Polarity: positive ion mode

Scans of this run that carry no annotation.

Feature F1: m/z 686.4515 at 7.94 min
>15%: [686.4496]
<15%: [684.4753, 683.9703, 89.0605, 177.1116, 133.0870, 221.1369, 675.4540, 243.1507, 85.1023, 199.1252, 117.0906, 265.1618, 675.9544, 334.2670, 385.3640, 341.3424, 371.2497, 83.0874, 155.0996, 561.3465]

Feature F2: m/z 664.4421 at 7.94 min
>15%: [664.4387]
<15%: [177.1139, 661.4747, 133.0854, 221.1391, 89.0610, 661.9489, 662.4597, 653.4423, 660.4813, 99.1143, 199.1203, 124.0793, 653.9543, 168.1096, 164.1002, 661.4225, 188.1006, 265.1659, 287.6848, 146.0953, 243.1553, 309.1918, 458.8374, 605.1725, 208.1280, 528.3075, 199.1520, 155.1619, 225.1606, 662.4000, 177.0756, 174.9008, 277.1549, 117.0951, 441.3441]

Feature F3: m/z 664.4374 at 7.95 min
>15%: [664.4366]
<15%: [661.9589, 662.4669, 133.0857, 661.4729, 89.0616, 177.1112, 653.4506, 265.1662, 653.9471, 660.4861, 243.1521, 221.1378, 538.3280, 155.0983, 117.0918, 287.1857, 385.3687, 87.0449, 662.9097, 314.2419, 232.1345, 276.1574, 661.4175, 169.1897]

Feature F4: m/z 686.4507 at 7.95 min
>15%: [686.4499]
<15%: [683.9757, 684.4700, 177.1135, 133.0853, 89.0580, 653.4478, 675.9553, 199.1234, 232.1283, 117.0909, 342.3503, 675.4504, 386.3797, 221.1399, 287.1559, 435.2090, 168.1093, 156.1852, 664.4323, 292.2260, 402.3061, 661.5407]

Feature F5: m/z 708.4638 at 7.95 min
>15%: [708.4621]
<15%: [705.9846, 706.4897, 265.1684, 89.0607, 133.0841, 199.1292, 705.4575, 704.5010, 166.0858, 705.5059, 380.2840, 155.0962, 188.1029, 697.4789, 208.7677, 208.1325, 221.1404, 675.4819, 177.1099, 254.1369, 697.9715, 576.7906, 505.7885, 565.4214, 701.3962, 325.2645, 80.0555, 358.2705, 574.3482]

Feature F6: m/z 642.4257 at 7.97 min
>15%: [642.4240]
<15%: [640.4500, 639.9482, 177.1125, 133.0850, 631.9396, 89.0584, 631.4377, 221.1354, 155.0947, 243.1561, 80.0541, 265.1625, 505.2892, 341.3308, 199.1233, 297.3109, 640.7117, 111.0788, 166.0749, 315.2449, 97.1041, 190.1188, 327.1960, 640.6035, 333.2084, 358.7563]

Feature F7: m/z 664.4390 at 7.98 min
>15%: [664.4376]
<15%: [661.9653, 662.4632, 661.4826, 221.1384, 133.0847, 177.1083, 89.0596, 661.4508, 87.0420, 653.4409, 653.9479, 243.1516, 265.1661, 620.9068, 166.0882, 341.3375, 178.1109, 303.1472, 320.1695, 117.0917, 155.0990, 124.0810, 325.2664, 256.1600, 662.0397]

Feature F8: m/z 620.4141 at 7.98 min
>15%: [620.4124]
<15%: [540.0037, 245.9349, 558.0137, 477.9860, 247.9323, 475.9909, 246.9185, 177.1162, 413.9810, 393.9707, 133.0858, 89.0607, 331.9567, 351.9582, 289.9380, 618.4388, 373.9649, 243.9373, 287.9474, 311.9470, 221.1371, 269.9393, 285.9557, 411.9788, 617.4514, 415.9766, 353.9541, 395.9681, 455.9898, 274.9325, 248.9129, 329.9539, 290.9263, 559.0206, 265.1642]

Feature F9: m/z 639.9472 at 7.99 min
>15%: [639.9449, 177.1138, 89.0615, 631.9307, 276.1530]
<15%: [86.1044, 133.0856, 633.1596, 144.0755, 117.0881, 427.2922, 584.4566, 617.3939, 179.1324, 232.1350, 541.7639, 604.7674, 164.1036, 311.2999, 124.0797, 509.3773, 141.1608, 309.1845, 221.1368, 527.2853]

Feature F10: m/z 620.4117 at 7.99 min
>15%: [620.4125]
<15%: [617.9330, 540.0070, 618.4352, 477.9895, 177.1126, 133.0847, 413.9780, 617.4474, 245.9327, 475.9943, 393.9673, 287.9465, 269.9355, 267.9423, 289.9431, 609.4153, 199.1227, 455.9844, 243.9398, 221.1409, 243.1511, 247.9300, 246.9174, 89.0621, 558.0187, 609.9201, 331.9528, 212.9125, 391.9656, 349.9592, 373.9679, 415.9725, 351.9583, 274.9316, 254.9270]

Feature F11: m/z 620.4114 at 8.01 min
>15%: [620.4111]
<15%: [540.0084, 477.9902, 618.4307, 617.9365, 243.9441, 475.9896, 247.9298, 331.9503, 267.9412, 393.9681, 351.9587, 349.9604, 245.9377, 309.9482, 311.9453, 455.9885, 558.0161, 413.9773, 89.0604, 177.1113, 289.9442, 269.9355, 285.9485, 246.9201, 287.9487, 212.9114, 353.9579, 310.9328, 243.1571, 483.2825, 185.9478, 415.9754, 292.9237, 609.4156, 290.9327]

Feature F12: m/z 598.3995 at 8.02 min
>15%: [598.3980]
<15%: [596.4254, 595.9136, 587.4053, 89.0584, 199.1246, 133.0849, 221.1368, 177.1128, 155.1012, 587.9194, 146.0946, 461.2654, 232.1340, 85.1004, 283.1775, 190.1220, 253.2930]

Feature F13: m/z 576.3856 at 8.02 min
>15%: [576.3848]
<15%: [89.0605, 177.1115, 199.1256, 133.0867, 573.4272, 565.3915, 254.1364, 221.1361, 574.3983, 566.3989, 168.1056, 111.1177, 503.3197, 380.2847, 448.2659, 333.1904, 544.4048, 565.8946, 358.2704, 370.3506, 83.0850, 573.9080, 428.2398, 450.2614, 574.4651, 253.2843, 385.3744, 424.3060]

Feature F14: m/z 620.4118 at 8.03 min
>15%: [620.4109, 540.0072]
<15%: [245.9364, 477.9873, 393.9694, 289.9443, 287.9488, 351.9620, 247.9337, 243.9388, 558.0146, 455.9855, 274.9259, 89.0603, 331.9530, 475.9957, 352.9440, 267.9383, 309.9526, 329.9578, 269.9367, 617.9438, 285.9450, 415.9723, 353.9539, 311.9447, 618.4454, 177.1131, 288.9275, 246.9224, 248.9169, 457.9921, 212.9174, 609.9215, 204.9738, 290.9240]

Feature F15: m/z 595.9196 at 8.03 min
>15%: [595.9182, 133.0844, 587.9139, 461.2645, 89.0584, 276.1534, 587.4037, 177.1152, 254.1456, 166.0943, 311.2935, 298.1788, 221.1366, 327.1985, 572.3260, 145.0874, 188.1053, 265.1583, 282.2897, 253.1557, 310.2863, 588.4171, 102.0650, 184.8938, 199.1207, 113.0632, 155.0947]
<15%: [277.0970, 499.3504, 276.1876]

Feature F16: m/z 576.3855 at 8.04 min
>15%: [576.3842]
<15%: [565.3918, 573.9066, 177.1139, 133.0848, 85.1020, 574.4077, 221.1382, 439.2537, 89.0585, 243.1533, 232.1343, 219.1190, 155.0992, 566.3916, 439.7482, 573.4231, 124.0812, 199.1283, 385.9781, 565.8760, 188.1017, 144.0757, 450.2547]

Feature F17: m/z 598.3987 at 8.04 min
>15%: [598.3984]
<15%: [133.0856, 595.9278, 587.9040, 221.1384, 89.0581, 177.1108, 596.4139, 587.4093, 117.0931, 243.1494, 97.1032, 565.9158, 596.4630, 592.5086, 569.3100, 85.1000, 166.0915, 309.1836, 353.1996, 155.1703, 565.4155, 461.2888, 243.0234]

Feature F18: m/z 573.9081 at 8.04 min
>15%: [133.0860, 571.4241, 573.9094, 210.1175, 565.3993, 117.0922, 89.0587, 155.0987, 177.1109, 358.2692, 283.1742, 276.1652, 566.3867, 565.8994]
<15%: [279.2823, 540.6768, 509.7964, 221.1381, 437.2373, 85.0893, 309.1938, 567.3958, 567.5305, 287.6863, 526.5001, 166.9791, 303.2522, 354.2361]

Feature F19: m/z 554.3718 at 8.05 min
>15%: [554.3713]
<15%: [133.0849, 551.8953, 199.1259, 543.8832, 221.1369, 177.1105, 417.2333, 543.3789, 166.0883, 89.0599, 428.2554, 155.0969, 243.1487, 124.0806, 552.3893, 417.7356, 178.1119, 210.1158, 336.7642, 551.3899]

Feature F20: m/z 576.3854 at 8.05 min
>15%: [576.3829]
<15%: [89.0608, 133.0837, 177.1111, 565.3848, 573.4464, 574.4153, 166.0891, 287.1765, 221.1355, 439.2536, 87.0459, 565.8978, 99.1180, 199.1190, 573.9177, 569.1708, 572.9025, 450.2694, 302.0137, 90.0680, 539.7187, 187.1541, 303.2308, 117.0923, 124.0807, 155.0992, 504.3790, 82.9431, 276.1631, 574.8649]

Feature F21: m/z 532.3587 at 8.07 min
>15%: [532.3591]
<15%: [133.0851, 87.0436, 89.0617, 102.0669, 521.8743, 188.1093, 521.3631, 90.0705, 529.4191, 525.2817, 221.1444, 529.3632, 434.2696, 124.0812, 144.0626, 166.0970, 479.2536, 199.1183, 341.3488, 165.0493, 217.0152, 393.2504, 468.7299, 135.1047, 245.1419, 529.7613]

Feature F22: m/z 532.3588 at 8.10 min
>15%: [532.3593]
<15%: [133.0843, 177.1180, 89.0600, 395.2285, 529.4156, 221.1377, 166.0916, 134.0939, 256.1624, 276.1518, 99.1104, 173.1246, 200.1273, 518.4477, 199.1257, 253.2969, 459.2686, 404.2337, 530.4116, 155.0574, 326.9636, 513.4137, 510.9921, 83.0842, 263.1460, 396.7280, 475.3484, 158.0926, 265.1609, 111.1195, 144.0719, 521.3716]

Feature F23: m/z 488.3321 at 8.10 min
>15%: [488.3322]
<15%: [133.0870, 89.0588, 85.1026, 131.0678, 90.0643, 178.1156, 485.8530, 207.1352, 232.1274, 243.1527, 351.2173, 362.2137, 242.0970, 80.9480, 435.9597, 477.3513, 195.1196, 431.2695, 463.4130, 235.1278, 341.3467, 377.1945, 484.9895, 202.1204, 283.2781, 445.4015, 190.8903, 419.2212, 467.8300, 177.1065, 300.7814]

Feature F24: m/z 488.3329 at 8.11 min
>15%: [488.3316]
<15%: [177.1131, 199.1287, 155.0960, 133.0891, 146.0965, 283.1564, 255.1338, 282.2863, 298.1669, 213.0224, 85.1032, 359.3228, 175.0932, 333.1942, 389.2270, 429.3304, 351.6920, 376.2032, 89.0586, 486.3540, 264.9723, 171.0101, 265.0396, 382.3418, 273.1063, 363.3263, 446.3285, 351.2011, 486.1662]

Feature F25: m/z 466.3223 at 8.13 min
>15%: [466.3217]
<15%: [199.1216, 89.0597, 210.1303, 155.0971, 146.1031, 464.4382, 177.1104, 80.9480, 102.0656, 204.8843, 166.1309, 431.4898, 159.1128, 213.0377, 231.9760, 440.2326, 133.0867, 149.0899, 329.1201, 380.3365, 415.2339, 449.8311, 173.0739, 451.0883, 329.6762]

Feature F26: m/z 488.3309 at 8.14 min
>15%: [488.3333]
<15%: [89.0597, 477.3487, 166.0885, 177.1105, 233.1138, 192.0672, 155.1022, 205.0056, 444.7606, 362.1978, 102.0693, 175.1082, 156.0933, 221.1391, 362.2365, 445.6865, 137.0562, 420.4412, 477.8595, 139.1454, 199.1257, 90.0597, 415.2412, 435.2441, 164.9176, 206.1436, 310.3057, 351.1912, 450.3721, 85.1045, 448.8900]

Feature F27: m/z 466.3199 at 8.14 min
>15%: [466.3180]
<15%: [133.0842, 89.0574, 155.0973, 265.1568, 197.0814, 177.1078, 169.1961, 282.2690, 87.0403, 99.1236, 158.1179, 311.2074, 464.3282, 241.1970]

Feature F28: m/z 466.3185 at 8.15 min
>15%: [466.3180]
<15%: [177.1167, 251.0058, 395.8628, 87.0465, 156.0959, 179.1197, 80.0529, 133.0801, 284.8123, 237.1179, 304.1200, 464.4243, 125.0984, 303.0307, 181.0959, 400.9927, 444.9906, 459.2924, 89.0612, 263.1422, 221.0790]

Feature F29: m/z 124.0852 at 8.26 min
>15%: [124.0883]
<15%: [82.9467, 105.0722, 116.9700]

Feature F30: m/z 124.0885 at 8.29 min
>15%: [124.0865]
<15%: [107.0633, 83.0604, 105.0394]

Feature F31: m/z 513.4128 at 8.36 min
>15%: [513.4193]
<15%: [80.9474, 377.3008, 312.3239, 402.7266, 269.0782, 89.0595, 268.8195, 114.0516, 511.3782, 510.8161, 162.9048, 173.0126, 198.8648, 431.8649, 253.0470, 327.8203, 346.9158, 182.8940, 271.2711, 377.9419]

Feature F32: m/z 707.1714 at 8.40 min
>15%: [707.1710]
<15%: [703.4872, 705.4828, 226.0449, 704.4837, 186.1223, 318.1687, 107.0833, 481.3147, 665.9775, 373.1033, 509.2819, 647.3163, 413.1946, 465.0830, 432.1046, 705.5388, 198.8555, 371.0979, 377.2637, 450.1056, 643.7921, 155.1114, 186.9988, 284.9800, 411.3622, 601.5994, 323.1456, 355.0743, 371.2219, 568.4008, 689.4346, 691.4723, 285.8183, 373.1927, 473.7221]

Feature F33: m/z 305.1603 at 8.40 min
>15%: [305.1570]
<15%: [220.8801, 150.9498, 250.8723, 171.9756, 262.8377, 257.1948, 80.9484, 301.1657]

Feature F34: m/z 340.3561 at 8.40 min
>15%: [340.3541, 338.3422, 321.3170]
<15%: [88.0766, 284.2831, 199.0554, 97.0633, 298.3359, 111.0949, 153.1244, 114.0859, 167.1422, 198.1884, 80.9464, 82.9441, 253.1089, 338.4046, 273.1848, 302.8194, 224.1080, 245.2223]

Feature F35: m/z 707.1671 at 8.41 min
>15%: [707.1725]
<15%: [371.0980, 705.5083, 373.1054, 372.0861, 190.8998, 356.0579, 301.0534, 544.6381, 296.2835, 211.0947, 396.0153, 539.1205, 446.1325, 540.1346, 605.4656, 337.1986, 704.6379, 195.0389, 409.3477, 435.8839, 173.0736, 240.8872, 528.8102, 688.1526, 704.5426, 456.9426, 479.7446, 509.3036, 341.0209, 370.8108, 644.9940, 671.5400, 133.0966, 215.0796, 347.2576]

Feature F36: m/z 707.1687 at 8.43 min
>15%: [707.1632, 357.0695]
<15%: [412.3301, 284.8328, 344.1870, 539.1401, 555.3911, 251.0882, 376.2891, 447.1570, 199.0736, 282.8357, 704.5125, 645.0209, 355.0670, 356.0732, 447.1290, 583.3250, 284.8101, 346.7736, 509.6871, 556.3035, 195.1070, 308.9998, 365.1887, 371.2639, 372.0244, 498.2788, 626.3628, 703.4951, 302.0476, 543.9676, 526.8904, 705.5475, 431.0857, 543.2444]

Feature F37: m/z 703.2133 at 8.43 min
>15%: [371.0963, 359.0323, 445.1172, 297.0822, 299.0613, 355.0582, 288.0139, 430.0912, 223.0646, 287.0536, 224.0658, 667.2170, 285.0103, 361.0271, 173.0808, 548.3311, 513.4063, 621.8041, 616.4933, 446.1198, 560.9265, 647.4811, 217.1030, 373.0806, 561.0678, 225.0627, 369.7915, 382.9871, 446.0941, 247.2389, 289.0003, 497.4055, 671.8514, 376.2921, 579.2968, 664.5256]

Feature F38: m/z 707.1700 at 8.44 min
>15%: [707.1625]
<15%: [704.4857, 226.0485, 371.0981, 355.0698, 82.0355, 95.0818, 657.5324, 325.1609, 356.0753, 179.1822, 316.0380, 705.4836, 349.2097, 302.8092, 421.2462, 373.0902, 605.5048, 689.5834, 348.9957, 449.1143, 508.9413, 535.4522, 649.5121, 245.1433, 494.4042, 537.2794, 275.1670, 300.0810, 371.1458, 619.4812, 288.0083, 299.0616, 448.1025, 704.5313, 704.7930]

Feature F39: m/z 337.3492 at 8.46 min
>15%: [80.9494, 88.0647, 239.1380, 121.1001, 128.1194, 86.0606, 218.8681, 280.2453, 147.1141, 258.8569, 146.0777, 274.0179, 127.1142, 135.1123, 196.8624, 142.1212, 97.0980]

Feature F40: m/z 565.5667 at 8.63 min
>15%: [565.5699, 282.2805, 283.2759, 310.3079, 309.3275, 327.3485]
<15%: [281.2869, 81.0245, 328.3407, 469.3535, 302.2063, 335.9877, 133.0713, 228.8752, 348.8106, 166.0935, 289.1359, 400.9896, 284.2890, 532.9160, 254.9796, 342.2292, 283.1460, 271.7836, 327.2838, 517.7617, 562.3803, 562.4604, 218.9162, 265.8438, 380.2374]
